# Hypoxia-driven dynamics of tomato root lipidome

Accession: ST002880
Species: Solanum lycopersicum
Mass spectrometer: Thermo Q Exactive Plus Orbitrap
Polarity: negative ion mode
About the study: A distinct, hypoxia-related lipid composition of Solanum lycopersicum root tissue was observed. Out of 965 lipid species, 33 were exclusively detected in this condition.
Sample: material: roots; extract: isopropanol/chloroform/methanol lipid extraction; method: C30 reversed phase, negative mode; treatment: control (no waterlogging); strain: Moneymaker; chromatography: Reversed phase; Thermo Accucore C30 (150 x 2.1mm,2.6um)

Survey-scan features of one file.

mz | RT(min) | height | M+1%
902.6946 | 21.76 | 1.9e5 | 66
303.8985 | 21.76 | 1.5e5 | -
113.0239 | 21.76 | 1.5e5 | -
333.8559 | 21.76 | 1.4e5 | -
115.9153 | 21.76 | 9.7e4 | -
407.1688 | 21.76 | 8.9e4 | -
248.9602 | 21.78 | 1.1e5 | -
782.6132 | 21.78 | 9.5e4 | 40
828.6026 | 21.78 | 9.1e4 | 60
145.9301 | 21.81 | 6.1e5 | -
131.0337 | 21.81 | 5.1e5 | -
117.0179 | 21.81 | 4.0e5 | -
128.9273 | 21.81 | 2.4e5 | -
112.9802 | 21.81 | 2.0e5 | -
714.6257 | 21.81 | 1.2e5 | 41
228.9938 | 21.81 | 8.1e4 | -
180.9724 | 21.81 | 7.9e4 | -
912.6703 | 21.84 | 4.3e5 | 47
226.9781 | 21.84 | 2.8e5 | -
884.6389 | 21.84 | 2.3e5 | 45
134.9206 | 21.86 | 1.7e5 | -
158.9813 | 21.86 | 1.0e5 | -
201.8584 | 21.89 | 1.0e5 | -
870.6228 | 21.92 | 2.5e5 | 45
680.6180 | 21.94 | 3.4e5 | 40
699.5784 | 21.94 | 2.7e5 | 38
559.4302 | 21.94 | 1.9e5 | 39
115.9151 | 21.94 | 9.5e4 | -
838.6083 | 21.94 | 9.3e4 | 39
274.8959 | 21.94 | 7.5e4 | -
826.5512 | 21.97 | 2.0e5 | 49
716.5968 | 21.97 | 1.1e5 | -
112.9976 | 21.97 | 1.1e5 | -
115.9159 | 21.97 | 1.0e5 | -
141.0182 | 21.97 | 8.4e4 | -
239.0594 | 21.97 | 7.6e4 | -
206.9721 | 22.00 | 9.9e4 | -
164.8945 | 22.00 | 8.4e4 | -
682.5991 | 22.11 | 2.1e5 | 52
854.6283 | 22.11 | 1.8e5 | -
881.6514 | 22.13 | 8.0e5 | 57
884.6849 | 22.13 | 2.5e5 | 54
843.6359 | 22.13 | 1.7e5 | 55
569.4510 | 22.19 | 5.2e5 | 40
615.4566 | 22.19 | 1.4e5 | 43
146.9223 | 22.21 | 2.6e5 | -
855.6356 | 22.27 | 3.4e5 | 53
698.6308 | 22.27 | 2.3e5 | 37
112.9804 | 22.27 | 2.0e5 | -
127.0387 | 22.27 | 1.0e5 | -
797.6455 | 22.27 | 8.6e4 | 70
112.9976 | 22.29 | 1.2e5 | -
817.6209 | 22.29 | 7.8e4 | 56
200.8582 | 22.32 | 4.3e5 | -
259.9007 | 22.32 | 1.8e5 | -
335.8561 | 22.32 | 9.6e4 | -
158.9811 | 22.32 | 8.8e4 | -
258.9008 | 22.35 | 7.6e5 | -
134.8934 | 22.35 | 6.7e5 | -
222.8778 | 22.35 | 4.6e5 | -
219.8782 | 22.35 | 2.9e5 | -
136.8904 | 22.35 | 2.3e5 | -
336.8557 | 22.35 | 2.3e5 | -
221.8784 | 22.35 | 2.1e5 | -
226.9781 | 22.35 | 1.9e5 | -
224.8799 | 22.35 | 1.9e5 | -
112.9451 | 22.35 | 1.8e5 | -
188.8870 | 22.35 | 1.3e5 | -
334.8549 | 22.35 | 1.2e5 | -
199.8504 | 22.35 | 1.2e5 | -
303.8986 | 22.35 | 1.2e5 | -
330.8570 | 22.35 | 9.8e4 | -
201.8584 | 22.35 | 9.7e4 | -
256.9062 | 22.35 | 9.2e4 | -
209.8494 | 22.35 | 8.6e4 | -
115.8789 | 22.35 | 8.6e4 | -
214.9087 | 22.35 | 8.0e4 | -
192.8897 | 22.35 | 7.6e4 | -
332.8552 | 22.35 | 7.5e4 | -
643.1787 | 22.37 | 2.9e5 | 48
213.9102 | 22.37 | 2.2e5 | -
597.1888 | 22.37 | 2.0e5 | 48
976.7378 | 22.37 | 1.5e5 | 53
333.8560 | 22.37 | 1.3e5 | -
212.8491 | 22.37 | 9.8e4 | -
135.8936 | 22.37 | 9.2e4 | -
161.8930 | 22.37 | 8.7e4 | -
710.6309 | 22.40 | 2.7e5 | 49
128.9273 | 22.40 | 1.4e5 | -
778.6178 | 22.40 | 1.0e5 | -
257.9084 | 22.40 | 7.7e4 | -
187.8880 | 22.45 | 1.5e5 | -
184.8889 | 22.45 | 1.1e5 | -
159.0402 | 22.45 | 9.1e4 | -
115.9600 | 22.45 | 8.2e4 | -
164.8945 | 22.45 | 8.0e4 | -
950.7213 | 22.45 | 7.9e4 | -
113.0230 | 22.48 | 2.6e5 | -
808.6291 | 22.48 | 1.4e5 | 61
883.6533 | 22.48 | 1.3e5 | -
176.9124 | 22.51 | 1.7e5 | -
888.6702 | 22.51 | 1.4e5 | 54
855.6215 | 22.51 | 1.3e5 | 34
158.9818 | 22.51 | 8.7e4 | -
682.5995 | 22.54 | 9.3e4 | 62
884.6858 | 22.54 | 8.1e4 | 52
843.6359 | 22.56 | 6.8e5 | 54
976.7379 | 22.62 | 3.3e5 | 71
112.9976 | 22.64 | 1.1e5 | -
664.5890 | 22.64 | 8.3e4 | 43
740.6416 | 22.67 | 2.9e5 | 51
113.0232 | 22.67 | 1.6e5 | -
854.6188 | 22.70 | 2.0e5 | -
698.6309 | 22.70 | 2.0e5 | 53
127.0388 | 22.70 | 1.1e5 | -
288.8650 | 22.70 | 7.7e4 | -
112.9804 | 22.72 | 1.9e5 | -
303.8986 | 22.72 | 9.1e4 | -
765.6250 | 22.75 | 2.2e5 | 44
336.8558 | 22.75 | 1.7e5 | -
158.8921 | 22.75 | 7.5e4 | -
811.6312 | 22.78 | 1.6e5 | -
334.8549 | 22.78 | 1.2e5 | -
145.9256 | 22.78 | 1.0e5 | -
201.8584 | 22.78 | 1.0e5 | -
115.9151 | 22.78 | 9.6e4 | -
115.8790 | 22.78 | 9.2e4 | -
199.8504 | 22.78 | 9.1e4 | -
855.6360 | 22.78 | 8.9e4 | 48
115.9405 | 22.78 | 7.8e4 | -
810.5563 | 22.80 | 2.4e5 | 42
158.9679 | 22.80 | 1.1e5 | -
727.6212 | 22.80 | 1.1e5 | -
164.8945 | 22.80 | 9.5e4 | -
822.6155 | 22.80 | 9.4e4 | 80
158.9104 | 22.80 | 8.2e4 | -
839.5769 | 22.83 | 3.9e5 | 57
885.5829 | 22.83 | 2.9e5 | 65
135.8936 | 22.83 | 1.1e5 | -
700.6019 | 22.83 | 1.1e5 | 61
664.6234 | 22.86 | 3.3e5 | 36
844.6392 | 22.86 | 2.8e5 | -
869.6517 | 22.88 | 3.8e5 | 48
112.9453 | 22.88 | 1.7e5 | -
708.6157 | 22.88 | 1.3e5 | 46
682.6339 | 22.91 | 2.4e5 | 44
146.9221 | 22.91 | 2.3e5 | -
831.6355 | 22.94 | 1.5e5 | 47
842.6187 | 22.97 | 6.2e5 | 69
796.6289 | 22.97 | 3.9e5 | 39
158.9815 | 22.97 | 9.1e4 | -
926.6859 | 22.97 | 8.1e4 | 78
158.9690 | 22.97 | 7.9e4 | -
113.9249 | 23.02 | 6.9e5 | -
200.8583 | 23.02 | 4.5e5 | -
118.9229 | 23.02 | 3.7e5 | -
130.9277 | 23.02 | 2.9e5 | -
136.8905 | 23.02 | 2.8e5 | -
112.9805 | 23.02 | 1.8e5 | -
259.9007 | 23.02 | 1.7e5 | -
157.9000 | 23.02 | 1.6e5 | -
333.8561 | 23.02 | 1.0e5 | -
115.9154 | 23.02 | 1.0e5 | -
335.8564 | 23.02 | 9.7e4 | -
330.8572 | 23.02 | 9.6e4 | -
256.9063 | 23.02 | 8.6e4 | -
158.9799 | 23.02 | 7.9e4 | -
383.2594 | 23.05 | 4.9e5 | -
781.5814 | 23.05 | 3.2e5 | 39
827.5715 | 23.05 | 1.8e5 | 78
134.9206 | 23.05 | 1.6e5 | -
697.5348 | 23.05 | 1.2e5 | 52
115.9606 | 23.05 | 9.0e4 | -
437.2058 | 23.05 | 8.2e4 | -
111.0074 | 23.05 | 7.7e4 | -
294.9503 | 23.05 | 7.5e4 | -
740.6416 | 23.07 | 4.0e5 | 47
800.6181 | 23.07 | 2.6e5 | 49
808.6287 | 23.07 | 2.3e5 | 63
854.6183 | 23.07 | 2.2e5 | 56
239.0595 | 23.10 | 9.1e4 | -
248.9603 | 23.13 | 1.5e5 | -
957.6612 | 23.13 | 8.9e4 | 69
146.9219 | 23.15 | 2.6e5 | -
551.1988 | 23.15 | 1.5e5 | 30
101.6335 | 23.15 | 1.3e5 | -
708.6151 | 23.18 | 6.1e5 | 47
776.6027 | 23.18 | 1.2e5 | 50
981.7168 | 23.21 | 1.4e5 | 64
822.5927 | 23.21 | 9.3e4 | 52
231.9314 | 23.24 | 2.9e5 | -
990.7537 | 23.24 | 1.5e5 | 58
112.9461 | 23.24 | 1.4e5 | -
696.6151 | 23.24 | 8.6e4 | 50
113.0230 | 23.29 | 2.7e5 | -
843.6356 | 23.29 | 1.6e5 | 53
989.7302 | 23.29 | 1.1e5 | -
112.9977 | 23.29 | 1.0e5 | -
127.0387 | 23.29 | 8.6e4 | -
113.9249 | 23.32 | 7.1e5 | -
